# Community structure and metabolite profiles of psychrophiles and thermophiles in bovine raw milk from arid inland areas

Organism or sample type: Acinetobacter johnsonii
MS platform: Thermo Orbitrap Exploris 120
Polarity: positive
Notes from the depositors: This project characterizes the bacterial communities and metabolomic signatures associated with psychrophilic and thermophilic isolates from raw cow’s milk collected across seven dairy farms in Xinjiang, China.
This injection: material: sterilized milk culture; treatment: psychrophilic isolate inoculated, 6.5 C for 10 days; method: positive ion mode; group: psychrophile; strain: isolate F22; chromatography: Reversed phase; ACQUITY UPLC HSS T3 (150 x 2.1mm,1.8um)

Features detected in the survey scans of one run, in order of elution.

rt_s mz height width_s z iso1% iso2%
437 862.6276 2.7e5 5 - - -
437 862.2334 2.6e5 5 - - -
437 242.2485 1.8e5 3 - - -
437 781.7642 3.6e5 5 - - -
437 971.7103 3.3e5 11 - - -
437 195.1232 3.1e5 15 - - -
437 853.7988 3.1e5 6 - - -
437 804.6014 2.8e5 4 - - -
437 628.5015 2.3e5 9 - - -
437 894.7269 2.2e5 21 - - -
437 845.0057 2.1e5 4 - - -
437 789.6181 2.0e5 9 - - -
437 239.1496 1.9e5 5 - - -
437 547.3423 1.9e5 2 - - -
437 336.3131 1.6e5 3 - - -
437 144.9863 1.4e5 3 - - -
437 319.2128 3.7e5 3 - - -
437 865.0063 2.4e5 4 - - -
437 877.5702 2.2e5 8 - - -
437 224.1287 1.6e5 2 - - -
438 145.9859 2.3e5 15 - - -
438 613.3900 2.3e5 5 - - -
438 954.5462 2.1e5 5 - - -
438 406.3306 2.0e5 7 - - -
438 837.5963 1.8e5 3 - - -
438 482.5308 1.7e5 5 - - -
438 971.9601 1.7e5 2 - - -
438 777.3685 2.1e5 5 - - -
438 758.5694 1.7e5 5 - - -
438 858.4272 3.5e5 3 - - -
438 859.2208 2.8e5 2 - - -
438 760.5840 2.2e5 19 - - -
439 968.1925 1.7e5 2 - - -
439 594.1602 3.4e5 8 - - -
439 971.4590 2.6e5 11 - - -
439 856.4136 1.9e5 5 - - -
439 638.2170 1.3e5 2 - - -
439 860.4106 3.7e5 2 - - -
439 382.4419 3.4e5 5 - - -
439 584.4748 2.8e5 13 - - -
439 813.1854 2.7e5 5 - - -
439 864.4166 2.7e5 5 - - -
439 595.1588 2.6e5 7 - - -
439 427.3219 2.6e5 2 - - -
439 696.4667 2.3e5 5 - - -
439 226.1808 1.9e5 17 - - -
439 778.5636 3.6e5 6 - - -
439 495.3908 2.3e5 3 - - -
439 839.2170 2.2e5 2 - - -
439 421.7341 1.4e5 3 - - -
440 972.1994 2.5e5 2 - - -
440 663.3820 2.3e5 2 - - -
440 777.5682 2.3e5 6 - - -
440 123.0920 2.3e5 4 - - -
440 890.5775 2.1e5 3 - - -
440 122.0968 2.1e5 20 - - -
440 731.4925 2.0e5 12 - - -
440 131.5338 1.9e5 2 - - -
440 970.6080 1.8e5 12 - - -
440 963.5846 1.6e5 1 - - -
440 482.3705 1.5e5 4 - - -
440 778.3598 3.3e5 5 - - -
440 779.1503 2.3e5 8 - - -
440 777.1674 2.2e5 7 - - -
440 861.6364 2.1e5 3 - - -
440 158.1543 2.0e5 9 - - -
440 394.3539 1.6e5 2 - - -
440 451.3644 3.2e5 4 - - -
440 892.5692 2.7e5 3 - - -
440 647.3432 2.5e5 7 - - -
440 916.7908 2.2e5 16 - - -
440 387.2999 2.2e5 2 - - -
440 784.0605 2.1e5 2 - - -
440 387.2543 1.8e5 2 - - -
440 426.4686 1.5e5 3 - - -
441 879.5174 3.1e5 6 - - -
441 629.4719 2.0e5 6 - - -
441 501.3774 1.8e5 7 - - -
441 452.3957 3.1e5 6 - - -
441 398.2338 2.4e5 3 - - -
441 104.1073 2.0e5 3 - - -
441 840.0086 3.2e5 4 - - -
441 797.5820 2.0e5 9 - - -
441 691.1579 1.9e5 2 - - -
441 145.9859 1.6e5 1 - - -
441 959.6886 3.1e5 3 - - -
441 364.3434 2.4e5 2 - - -
441 859.2199 2.3e5 2 - - -
441 275.2587 2.1e5 2 - - -
441 980.2810 1.7e5 3 - - -
441 778.3157 1.5e5 2 - - -
442 774.1627 2.5e5 4 - - -
442 687.5006 3.7e5 6 - - -
442 570.5107 2.7e5 6 - - -
442 399.2728 1.9e5 2 - - -
442 297.2413 1.8e5 3 - - -
442 835.6109 1.6e5 2 - - -
442 973.1991 3.1e5 6 - - -
442 972.2002 2.5e5 3 - - -
442 874.5849 1.4e5 3 - - -
